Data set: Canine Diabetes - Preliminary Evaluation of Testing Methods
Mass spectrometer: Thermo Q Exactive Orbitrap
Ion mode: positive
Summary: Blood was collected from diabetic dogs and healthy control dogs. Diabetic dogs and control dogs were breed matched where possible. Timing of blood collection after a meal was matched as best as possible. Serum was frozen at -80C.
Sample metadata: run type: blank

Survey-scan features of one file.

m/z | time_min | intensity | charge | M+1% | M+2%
79.9965 | 0.06 | 1.4e5 | - | - | -
149.0231 | 0.06 | 1.2e5 | - | - | -
95.0604 | 0.06 | 1.1e5 | - | - | -
120.0251 | 0.06 | 5.7e5 | - | - | -
242.2835 | 0.06 | 5.7e5 | - | - | -
133.0326 | 0.06 | 5.5e5 | - | - | -
113.5181 | 0.06 | 5.4e5 | - | - | -
87.0553 | 0.06 | 4.4e5 | - | - | -
166.0971 | 0.06 | 4.2e5 | - | - | -
108.5178 | 0.06 | 3.6e5 | - | - | -
159.9822 | 0.06 | 3.4e5 | - | - | -
125.0821 | 0.06 | 3.4e5 | - | - | -
70.9911 | 0.06 | 2.6e5 | - | - | -
280.9147 | 0.06 | 1.6e5 | - | - | -
118.5268 | 0.06 | 1.5e5 | - | - | -
129.1019 | 0.06 | 1.5e5 | - | - | -
207.0171 | 0.06 | 1.3e5 | - | - | -
101.5086 | 0.07 | 5.7e5 | - | - | -
100.0138 | 0.07 | 5.5e5 | - | - | -
228.0068 | 0.07 | 5.2e5 | - | - | -
124.0756 | 0.07 | 4.2e5 | - | - | -
118.0278 | 0.07 | 4.0e5 | - | - | -
163.9904 | 0.07 | 3.5e5 | - | - | -
122.0964 | 0.07 | 3.3e5 | - | - | -
185.9822 | 0.07 | 3.1e5 | - | - | -
108.0809 | 0.07 | 2.8e5 | - | - | -
130.0347 | 0.07 | 2.8e5 | - | - | -
123.0913 | 0.07 | 2.7e5 | - | - | -
78.9987 | 0.07 | 2.5e5 | - | - | -
215.9807 | 0.07 | 2.3e5 | - | - | -
125.0707 | 0.07 | 2.2e5 | - | - | -
92.0059 | 0.07 | 2.0e5 | - | - | -
138.0548 | 0.07 | 2.0e5 | - | - | -
190.9783 | 0.07 | 1.9e5 | - | - | -
125.1071 | 0.07 | 1.8e5 | - | - | -
127.0865 | 0.07 | 1.6e5 | - | - | -
137.1073 | 0.07 | 1.3e5 | - | - | -
153.1019 | 0.07 | 7.1e4 | - | - | -
126.1276 | 0.07 | 6.6e4 | - | - | -
152.9945 | 0.07 | 5.0e5 | - | - | -
